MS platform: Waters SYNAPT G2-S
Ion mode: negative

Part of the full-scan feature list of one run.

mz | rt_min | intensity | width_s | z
338.908 | 1.29 | 5.9e2 | 9 | -
262.004 | 1.29 | 5.9e2 | 6 | -
200.953 | 1.29 | 4.5e2 | 11 | -
149.973 | 1.29 | 4.0e2 | 7 | -
459.965 | 1.29 | 3.0e2 | 7 | -
481.072 | 1.32 | 4.5e3 | 5 | -
657.100 | 1.32 | 3.3e3 | 5 | 1
202.072 | 1.32 | 3.1e3 | 5 | -
231.992 | 1.32 | 1.9e3 | 5 | -
295.130 | 1.32 | 1.4e3 | 8 | -
308.100 | 1.32 | 1.4e3 | 5 | -
614.245 | 1.32 | 1.2e3 | 6 | -
183.029 | 1.32 | 9.0e2 | 12 | -
307.098 | 1.32 | 7.0e2 | 7 | -
134.047 | 1.32 | 7.0e2 | 7 | -
501.065 | 1.32 | 6.9e2 | 8 | -
313.054 | 1.32 | 5.2e2 | 7 | -
203.974 | 1.32 | 4.3e2 | 9 | -
307.061 | 1.32 | 3.9e2 | 6 | -
258.992 | 1.33 | 4.7e3 | 5 | -
337.079 | 1.33 | 3.3e3 | 5 | -
232.029 | 1.33 | 1.9e3 | 3 | -
179.034 | 1.33 | 1.5e3 | 3 | -
200.057 | 1.33 | 1.1e3 | 6 | -
280.085 | 1.33 | 1.1e3 | 9 | -
355.068 | 1.33 | 7.4e2 | 6 | -
205.071 | 1.33 | 5.4e2 | 5 | -
140.071 | 1.33 | 3.6e2 | 7 | -
250.039 | 1.35 | 4.4e3 | 4 | -
383.120 | 1.35 | 3.8e3 | 4 | -
360.040 | 1.35 | 3.2e3 | 4 | -
342.030 | 1.35 | 2.1e3 | 4 | -
147.066 | 1.35 | 1.7e3 | 7 | -
135.031 | 1.35 | 1.7e3 | 8 | -
202.965 | 1.35 | 7.6e2 | 10 | -
218.012 | 1.35 | 6.8e2 | 6 | -
129.055 | 1.35 | 6.5e2 | 6 | -
260.078 | 1.35 | 6.3e2 | 6 | -
294.065 | 1.35 | 5.7e2 | 4 | -
276.109 | 1.35 | 4.3e2 | 8 | -
108.045 | 1.37 | 4.1e3 | 3 | -
283.069 | 1.37 | 4.0e3 | 7 | -
186.077 | 1.37 | 3.1e3 | 7 | 1
142.087 | 1.37 | 9.2e2 | 7 | -
716.227 | 1.37 | 5.0e2 | 3 | -
220.029 | 1.37 | 4.9e2 | 8 | -
248.971 | 1.39 | 2.5e3 | 4 | -
169.014 | 1.39 | 1.2e3 | 5 | -
402.073 | 1.39 | 8.6e2 | 6 | -
114.092 | 1.39 | 7.1e2 | 5 | -
504.104 | 1.39 | 5.0e2 | 3 | -
475.109 | 1.39 | 4.5e2 | 7 | -
243.051 | 1.39 | 4.4e2 | 5 | -
195.033 | 1.39 | 3.3e2 | 8 | -
530.060 | 1.39 | 3.2e2 | 4 | -
155.035 | 1.40 | 1.8e3 | 4 | -
230.012 | 1.40 | 1.6e3 | 4 | -
547.040 | 1.40 | 1.5e3 | 3 | -
435.079 | 1.40 | 9.2e2 | 4 | -
391.084 | 1.40 | 8.9e2 | 3 | -
154.014 | 1.40 | 4.6e2 | 5 | -
351.060 | 1.40 | 3.6e2 | 20 | -
304.103 | 1.40 | 3.5e2 | 15 | -
287.984 | 1.40 | 3.0e2 | 6 | -
144.066 | 1.42 | 3.6e3 | 3 | -
639.144 | 1.42 | 1.7e3 | 8 | -
281.089 | 1.42 | 1.6e3 | 4 | -
341.049 | 1.42 | 1.5e3 | 4 | -
195.078 | 1.42 | 1.3e3 | 3 | -
425.042 | 1.42 | 1.2e3 | 6 | -
202.018 | 1.42 | 9.6e2 | 6 | -
192.033 | 1.42 | 9.0e2 | 5 | -
331.068 | 1.42 | 7.9e2 | 6 | -
231.098 | 1.42 | 5.2e2 | 11 | -
339.059 | 1.42 | 4.7e2 | 6 | -
363.094 | 1.42 | 4.1e2 | 17 | -
291.017 | 1.42 | 3.9e2 | 7 | -
277.057 | 1.42 | 3.9e2 | 7 | -
314.099 | 1.42 | 3.8e2 | 7 | -
274.040 | 1.42 | 3.8e2 | 4 | -
100.076 | 1.42 | 3.6e2 | 17 | -
166.017 | 1.42 | 3.3e2 | 19 | -
311.040 | 1.42 | 2.8e2 | 9 | -
326.052 | 1.44 | 4.4e3 | 3 | -
535.168 | 1.44 | 2.3e3 | 3 | -
373.101 | 1.44 | 2.1e3 | 3 | -
323.098 | 1.44 | 1.5e3 | 7 | -
341.109 | 1.44 | 1.1e3 | 10 | -
213.087 | 1.44 | 1.1e3 | 6 | -
338.052 | 1.44 | 9.8e2 | 9 | -
178.050 | 1.44 | 7.8e2 | 4 | -
187.024 | 1.44 | 7.8e2 | 9 | -
226.987 | 1.44 | 4.0e2 | 20 | -
200.092 | 1.45 | 2.8e3 | 4 | -
432.127 | 1.45 | 2.4e3 | 6 | 1
493.085 | 1.45 | 2.3e3 | 5 | -
367.034 | 1.45 | 2.3e3 | 6 | -
301.104 | 1.45 | 1.7e3 | 4 | -
532.039 | 1.45 | 1.7e3 | 3 | -
251.071 | 1.45 | 1.7e3 | 7 | -
